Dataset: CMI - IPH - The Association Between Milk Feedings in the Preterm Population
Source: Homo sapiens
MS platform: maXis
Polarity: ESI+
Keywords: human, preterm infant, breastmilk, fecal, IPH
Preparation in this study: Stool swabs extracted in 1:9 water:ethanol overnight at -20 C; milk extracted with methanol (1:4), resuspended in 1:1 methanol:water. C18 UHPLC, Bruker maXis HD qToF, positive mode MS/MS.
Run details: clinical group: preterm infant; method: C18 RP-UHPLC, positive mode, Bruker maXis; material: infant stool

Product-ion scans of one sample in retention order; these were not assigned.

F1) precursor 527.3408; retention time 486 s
peaks = {97.0651: 5, 109.0643: 4, 121.0656: 5, 123.0421: 10, 137.0582: 7, 137.0948: 4, 153.0909: 4, 165.0888: 4, 181.0852: 8, 193.0853: 4, 195.0977: 12, 209.0773: 4, 211.0986: 5, 225.0768: 5, 233.1921: 7, 237.1169: 5, 253.1050: 5, 265.1070: 5, 271.1600: 4, 283.1158: 4, 295.1536: 4, 407.2039: 4, 451.2311: 8, 495.2580: 5, 524.8367: 5, 525.3164: 5, 525.3765: 15, 527.3403: 100}

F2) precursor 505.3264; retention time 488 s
peaks = {111.0806: 6, 121.0635: 5, 123.1178: 5, 132.1035: 5, 137.0584: 9, 165.0897: 5, 181.0875: 7, 195.0985: 5, 209.0829: 4, 211.0945: 5, 223.0951: 5, 293.1355: 7, 363.1772: 5, 451.2293: 11, 452.2364: 8, 481.3259: 5, 502.3199: 8, 502.8154: 7, 503.3022: 5, 503.3734: 9, 505.3276: 100}

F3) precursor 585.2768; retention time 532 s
peaks = {123.0423: 11, 137.0580: 6, 181.0848: 5, 195.0992: 4, 209.0800: 4, 237.1102: 7, 255.1216: 4, 267.1222: 4, 286.1318: 6, 299.1408: 100, 300.1436: 24, 301.1435: 5, 558.0184: 4}

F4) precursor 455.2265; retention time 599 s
peaks = {109.1027: 9, 121.0629: 8, 123.0423: 35, 123.0829: 8, 137.0583: 13, 137.0952: 6, 165.0530: 7, 177.0900: 6, 179.1046: 7, 181.0840: 9, 187.0370: 100, 188.0415: 9, 193.0828: 13, 195.0993: 12, 197.0768: 15, 207.0994: 7, 209.0795: 17, 223.0943: 7, 237.1114: 6, 251.0900: 8, 251.1239: 6, 253.1054: 10, 255.1209: 12, 267.1222: 9, 269.1378: 10, 325.1653: 7, 453.3324: 11, 455.2248: 6}

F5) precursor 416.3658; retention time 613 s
peaks = {123.0428: 4, 123.0803: 8, 150.0675: 20, 151.0759: 100, 152.0802: 15, 177.0908: 7, 191.1067: 17, 416.3665: 23}

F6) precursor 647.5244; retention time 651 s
peaks = {121.0618: 2, 123.0421: 5, 137.0581: 4, 138.0647: 2, 139.0745: 1, 181.0831: 4, 183.0636: 1, 193.0857: 3, 195.0988: 3, 197.0785: 4, 209.0794: 4, 211.0921: 2, 237.1119: 2, 251.1275: 3, 255.1217: 4, 255.2321: 9, 264.2683: 10, 265.2734: 1, 278.2837: 7, 295.1500: 1, 309.2746: 1, 323.1469: 2, 329.1558: 4, 341.1558: 3, 343.1716: 1, 644.4965: 2, 645.5082: 8, 647.5240: 100}

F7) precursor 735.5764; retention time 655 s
peaks = {123.0422: 1, 137.0564: 1, 153.0512: 1, 179.0673: 1, 179.1041: 1, 181.0827: 1, 183.0626: 1, 193.0852: 1, 195.0975: 1, 197.0788: 1, 209.0785: 1, 211.0947: 1, 223.0962: 1, 251.1231: 1, 253.1059: 1, 255.1211: 1, 267.1228: 1, 269.1389: 1, 307.2622: 1, 308.2670: 1, 309.2785: 1, 369.1859: 1, 387.1965: 1, 403.1966: 1, 415.2003: 1, 732.5225: 1, 733.3587: 1, 735.5765: 100}

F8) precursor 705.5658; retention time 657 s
peaks = {121.0621: 1, 123.0414: 2, 137.0583: 2, 181.0840: 2, 183.0632: 1, 193.0833: 1, 195.0989: 1, 197.0779: 2, 209.0785: 2, 223.0974: 1, 237.1101: 1, 255.1204: 2, 255.2353: 1, 267.1260: 1, 269.1347: 1, 308.2669: 1, 311.1505: 1, 329.1575: 2, 341.1593: 1, 343.1725: 1, 365.1340: 1, 385.1847: 1, 387.2005: 1, 403.1930: 1, 702.5406: 1, 703.3780: 1, 703.5516: 5, 705.5653: 100}

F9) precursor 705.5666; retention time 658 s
peaks = {123.0417: 3, 137.0575: 1, 179.0660: 1, 181.0839: 2, 183.0619: 1, 193.0826: 1, 195.0980: 1, 197.0789: 1, 209.0797: 1, 211.0968: 1, 237.1088: 1, 255.1194: 1, 267.1222: 1, 271.1167: 1, 283.1169: 1, 295.1501: 1, 308.2699: 1, 309.2711: 1, 313.1612: 1, 329.1590: 1, 341.1581: 1, 365.1396: 1, 385.1827: 1, 387.1978: 1, 403.1958: 1, 703.3588: 1, 703.5477: 3, 705.5655: 100}

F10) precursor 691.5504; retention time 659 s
peaks = {123.0423: 2, 137.0584: 1, 181.0841: 2, 195.0998: 1, 197.0816: 1, 209.0790: 1, 223.0952: 1, 253.1396: 1, 255.1203: 2, 267.1234: 1, 308.2680: 1, 309.2745: 1, 323.1490: 1, 329.1577: 1, 383.1703: 1, 691.5502: 100}

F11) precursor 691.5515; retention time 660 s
peaks = {123.0417: 1, 137.0571: 1, 181.0837: 1, 193.0841: 1, 195.0995: 1, 197.0793: 1, 209.0783: 1, 237.1106: 1, 255.1209: 2, 307.2656: 1, 308.2676: 1, 329.1557: 1, 385.1836: 1, 689.3774: 1, 691.5507: 100}

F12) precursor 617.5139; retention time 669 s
peaks = {123.0416: 2, 137.0599: 1, 179.1044: 1, 181.0851: 1, 195.0994: 1, 197.0781: 1, 209.0782: 1, 211.0952: 1, 223.0971: 1, 235.1329: 1, 237.1086: 1, 239.0886: 1, 251.1271: 1, 255.1200: 1, 267.1176: 1, 295.1493: 1, 329.1562: 1, 337.1664: 1, 341.1597: 1, 393.9695: 1, 476.0023: 1, 477.9911: 1, 540.0098: 3, 558.0148: 1, 614.5651: 1, 615.3345: 1, 615.4977: 5, 617.5133: 100}

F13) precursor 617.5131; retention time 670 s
peaks = {74.0981: 1, 123.0414: 2, 137.0584: 1, 181.0848: 1, 183.0623: 1, 195.0982: 1, 197.0793: 1, 203.0222: 1, 209.0777: 1, 221.1152: 1, 223.0953: 1, 237.1088: 1, 251.1254: 1, 255.1209: 1, 267.1194: 1, 295.1505: 1, 313.1619: 1, 329.1591: 1, 337.1668: 1, 393.9712: 1, 455.9876: 1, 475.9952: 1, 477.9928: 1, 540.0081: 3, 558.0212: 1, 614.5591: 1, 615.4998: 3, 617.5136: 100}

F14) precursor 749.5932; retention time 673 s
peaks = {123.0424: 3, 137.0573: 3, 179.0672: 1, 181.0839: 2, 183.0666: 1, 195.0991: 1, 197.0802: 2, 209.0788: 2, 211.0946: 1, 221.1138: 1, 223.0969: 1, 235.1275: 1, 237.1086: 1, 251.0900: 1, 253.1416: 1, 255.1212: 2, 283.1139: 1, 283.2650: 1, 307.2648: 1, 308.2646: 1, 313.1623: 1, 329.1616: 1, 379.1737: 1, 385.1893: 2, 387.2006: 1, 388.2030: 1, 747.4184: 1, 749.5927: 100}

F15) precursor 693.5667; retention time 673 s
peaks = {123.0406: 5, 137.0575: 1, 179.1037: 1, 181.0835: 2, 183.0646: 1, 193.0844: 1, 195.0998: 1, 197.0781: 3, 209.0769: 2, 211.0953: 2, 235.1331: 1, 253.1458: 1, 255.1190: 3, 271.1151: 1, 277.1427: 1, 283.1166: 1, 295.1538: 1, 311.1460: 2, 313.1611: 1, 323.1481: 1, 329.1576: 2, 335.1835: 1, 341.1551: 1, 385.1839: 2, 387.1949: 1, 691.4853: 1, 691.5517: 7, 693.5667: 100}

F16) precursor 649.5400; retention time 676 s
peaks = {123.0425: 6, 137.0582: 3, 179.0671: 2, 181.0841: 3, 193.0826: 2, 195.1006: 2, 197.0792: 3, 209.0776: 2, 211.0927: 2, 221.1171: 1, 223.0948: 1, 235.1308: 1, 237.1094: 2, 251.1254: 1, 252.2720: 2, 255.1216: 2, 264.2693: 20, 265.2722: 4, 271.1157: 1, 282.2789: 3, 293.1377: 1, 329.1611: 2, 341.1542: 2, 387.1964: 1, 647.3260: 1, 647.4329: 2, 647.5262: 19, 649.5403: 100}

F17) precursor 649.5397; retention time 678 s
peaks = {123.0425: 2, 137.0575: 1, 181.0851: 2, 183.0628: 1, 193.0844: 1, 195.0984: 2, 197.0790: 3, 209.0792: 1, 211.0935: 1, 237.1103: 1, 239.1264: 1, 252.2709: 2, 255.1204: 2, 255.2311: 1, 264.2691: 14, 265.2733: 3, 282.2785: 3, 295.1507: 1, 307.1584: 1, 309.1693: 1, 311.1482: 1, 329.1574: 3, 369.1842: 1, 646.5427: 1, 647.3301: 1, 647.4319: 1, 647.5252: 10, 649.5397: 100}

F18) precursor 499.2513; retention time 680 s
peaks = {121.0627: 20, 123.0417: 100, 137.0576: 31, 138.0617: 14, 179.0669: 24, 179.1048: 21, 181.0836: 58, 193.0835: 41, 195.0994: 34, 197.0789: 31, 209.0803: 18, 223.0947: 27, 235.1306: 14, 237.1086: 35, 239.1272: 17, 249.1088: 12, 251.1242: 17, 253.1042: 22, 255.1193: 40, 267.1207: 12, 283.1116: 12, 295.1530: 29, 309.1671: 17, 311.1490: 22, 367.1737: 11, 497.2382: 11, 497.2742: 20, 499.2510: 16}

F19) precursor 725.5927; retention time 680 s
peaks = {123.0420: 4, 137.0587: 3, 179.0700: 2, 181.0835: 4, 193.0838: 2, 195.0988: 2, 197.0779: 2, 209.0789: 2, 211.0919: 1, 223.0932: 1, 237.1101: 2, 251.1278: 2, 253.1048: 1, 255.1211: 1, 283.1156: 1, 283.2647: 1, 284.2716: 2, 295.1495: 1, 325.1601: 1, 329.1538: 1, 369.1884: 1, 385.1870: 1, 399.2037: 1, 685.4388: 4, 686.4436: 1, 723.3662: 2, 723.5718: 1, 725.5923: 100}

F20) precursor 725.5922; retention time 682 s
peaks = {121.0623: 1, 123.0419: 4, 137.0564: 2, 179.0667: 1, 179.1044: 1, 181.0835: 2, 183.0637: 1, 193.0820: 1, 195.0961: 2, 197.0800: 3, 209.0788: 2, 211.0943: 1, 223.0941: 2, 235.1308: 1, 237.1094: 2, 253.1057: 2, 255.1214: 1, 267.1211: 1, 271.1150: 1, 309.1342: 1, 325.1605: 1, 367.1718: 1, 381.1842: 1, 403.1927: 1, 685.4403: 4, 686.4387: 1, 723.3757: 1, 725.5916: 100}

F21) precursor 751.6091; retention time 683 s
peaks = {123.0423: 2, 137.0582: 2, 181.0819: 2, 193.0843: 1, 195.0999: 1, 197.0787: 2, 209.0785: 1, 211.0946: 1, 221.1171: 1, 223.0938: 1, 237.1091: 1, 251.0894: 1, 253.1060: 1, 255.1223: 2, 271.1157: 1, 283.2675: 1, 309.2778: 2, 310.2827: 1, 311.2876: 1, 325.1639: 1, 329.1574: 1, 351.1791: 1, 385.1833: 1, 387.2009: 1, 443.2278: 1, 748.4323: 1, 749.5927: 3, 751.6066: 100}

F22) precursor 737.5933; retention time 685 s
peaks = {123.0413: 1, 137.0576: 1, 179.0681: 1, 181.0841: 1, 195.1001: 1, 197.0784: 1, 209.0787: 1, 221.1150: 1, 235.1313: 1, 237.1090: 1, 251.1249: 1, 253.1435: 1, 255.1205: 1, 267.1183: 1, 309.2787: 1, 310.2809: 1, 311.2855: 1, 381.1918: 1, 385.1841: 1, 387.2057: 1, 734.6027: 1, 735.5557: 1, 737.5917: 100}

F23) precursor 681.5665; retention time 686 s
peaks = {74.0972: 1, 123.0421: 3, 137.0565: 2, 163.0710: 1, 179.0687: 1, 181.0841: 2, 195.0997: 1, 197.0794: 1, 209.0780: 1, 211.0940: 2, 221.1143: 1, 235.1322: 1, 237.1107: 1, 251.1269: 1, 253.1382: 1, 255.1184: 1, 285.1316: 1, 309.1654: 1, 311.1487: 1, 323.1462: 1, 325.1631: 1, 339.1431: 1, 341.1565: 1, 365.1368: 1, 367.1731: 1, 369.1902: 1, 679.5480: 1, 681.5656: 100}

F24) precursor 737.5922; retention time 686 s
peaks = {123.0427: 1, 137.0567: 1, 163.0737: 1, 181.0840: 1, 195.0951: 1, 197.0779: 1, 209.0791: 1, 211.0964: 1, 223.0954: 1, 237.1087: 1, 255.1235: 1, 267.1216: 1, 269.1343: 1, 309.2812: 1, 310.2822: 1, 311.2896: 1, 323.1469: 1, 329.1574: 1, 341.1612: 1, 369.1848: 1, 734.5983: 1, 737.5918: 100}

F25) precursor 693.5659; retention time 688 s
peaks = {123.0415: 1, 137.0577: 1, 179.0699: 1, 181.0834: 1, 193.0844: 1, 195.1011: 1, 197.0801: 1, 209.0779: 1, 211.0932: 1, 223.0947: 1, 237.1133: 1, 253.1028: 1, 255.1161: 1, 277.1407: 1, 283.1146: 1, 295.1489: 1, 309.2787: 1, 310.2827: 1, 329.1570: 1, 369.1890: 1, 385.1831: 1, 387.1942: 1, 690.5710: 1, 691.3446: 1, 693.5654: 100}

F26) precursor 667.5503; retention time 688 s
peaks = {123.0417: 3, 137.0577: 1, 177.0885: 1, 181.0844: 1, 195.0989: 1, 197.0782: 2, 209.0790: 1, 211.0941: 1, 223.0951: 1, 237.1102: 2, 253.1058: 1, 255.1219: 1, 267.1223: 1, 283.2627: 1, 329.1558: 2, 663.5563: 2, 664.5585: 23, 665.3489: 1, 665.5605: 7, 667.5500: 100}

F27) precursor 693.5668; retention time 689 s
peaks = {123.0414: 1, 137.0580: 1, 181.0850: 1, 193.0843: 1, 195.1001: 1, 197.0782: 1, 209.0778: 1, 237.1082: 1, 255.1221: 1, 309.2791: 1, 310.2840: 1, 311.2855: 1, 329.1567: 1, 385.1865: 1, 690.5742: 1, 693.5664: 100}

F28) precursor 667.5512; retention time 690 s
peaks = {123.0422: 2, 181.0837: 4, 195.0974: 2, 197.0787: 3, 209.0787: 2, 237.1094: 3, 255.1211: 2, 663.5557: 5, 664.5600: 54, 665.5611: 15, 667.5505: 100}

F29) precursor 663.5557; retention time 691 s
peaks = {123.0419: 2, 137.0580: 1, 181.0838: 1, 197.0785: 1, 255.1221: 1, 283.2650: 4, 661.5391: 27, 663.5556: 100}

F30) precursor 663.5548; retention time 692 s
peaks = {123.0417: 2, 137.0566: 1, 181.0816: 1, 195.1008: 1, 197.0796: 1, 209.0801: 1, 237.1108: 1, 255.1197: 1, 267.1244: 1, 283.2636: 2, 329.1589: 1, 661.5395: 13, 663.5554: 100}

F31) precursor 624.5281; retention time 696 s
peaks = {123.0417: 10, 197.0778: 4, 477.9877: 4, 540.0063: 9, 558.0166: 4, 621.5333: 7, 622.0305: 88, 624.5266: 100}

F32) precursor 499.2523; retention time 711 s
peaks = {121.0618: 19, 123.0417: 100, 137.0574: 46, 163.0723: 20, 165.0524: 21, 177.0874: 17, 179.0662: 17, 181.0831: 76, 183.0626: 17, 193.0832: 28, 195.1002: 26, 197.0794: 22, 209.0780: 35, 223.0924: 33, 235.1335: 20, 237.1100: 36, 251.1251: 15, 253.1041: 18, 255.1191: 45, 267.1190: 16, 283.1200: 14, 293.1364: 17, 295.1536: 22, 309.1674: 21, 311.1461: 15, 369.1880: 18, 497.2368: 15, 497.2778: 15}

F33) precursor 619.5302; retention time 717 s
peaks = {74.0972: 2, 123.0417: 8, 137.0573: 4, 179.1074: 2, 181.0833: 3, 183.0647: 2, 197.0779: 3, 209.0787: 5, 211.0923: 2, 223.0941: 2, 237.1137: 1, 253.1409: 2, 255.1214: 3, 267.1245: 2, 271.1180: 2, 329.1589: 2, 341.1533: 2, 363.2863: 2, 393.9673: 3, 455.9862: 2, 475.9916: 2, 477.9920: 3, 540.0087: 9, 558.0208: 3, 617.3491: 2, 617.4926: 1, 617.5415: 2, 619.5287: 100}

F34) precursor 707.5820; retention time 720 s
peaks = {123.0421: 8, 137.0584: 5, 165.0519: 2, 179.0704: 2, 181.0835: 6, 183.0641: 2, 193.0848: 3, 195.0984: 4, 197.0805: 3, 209.0782: 4, 211.0951: 2, 223.0957: 3, 237.1093: 3, 255.1185: 4, 265.1026: 2, 267.1216: 3, 283.1164: 2, 295.1575: 2, 309.1632: 2, 311.1478: 2, 321.1667: 2, 329.1569: 4, 343.1723: 2, 365.1369: 2, 385.1840: 2, 387.2014: 3, 705.3765: 3, 707.5815: 100}

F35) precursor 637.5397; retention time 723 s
peaks = {123.0412: 11, 137.0579: 7, 163.0737: 3, 177.0900: 3, 181.0833: 5, 193.0840: 4, 195.0973: 4, 197.0780: 5, 205.0860: 3, 207.0991: 3, 209.0786: 7, 211.0938: 4, 223.0954: 5, 237.1072: 3, 253.1058: 3, 255.1200: 3, 267.1216: 3, 293.1764: 3, 295.1510: 5, 311.1465: 3, 323.1101: 3, 323.1485: 4, 325.1592: 3, 329.1576: 6, 365.1437: 3, 634.5498: 17, 635.5568: 4, 637.5377: 100}
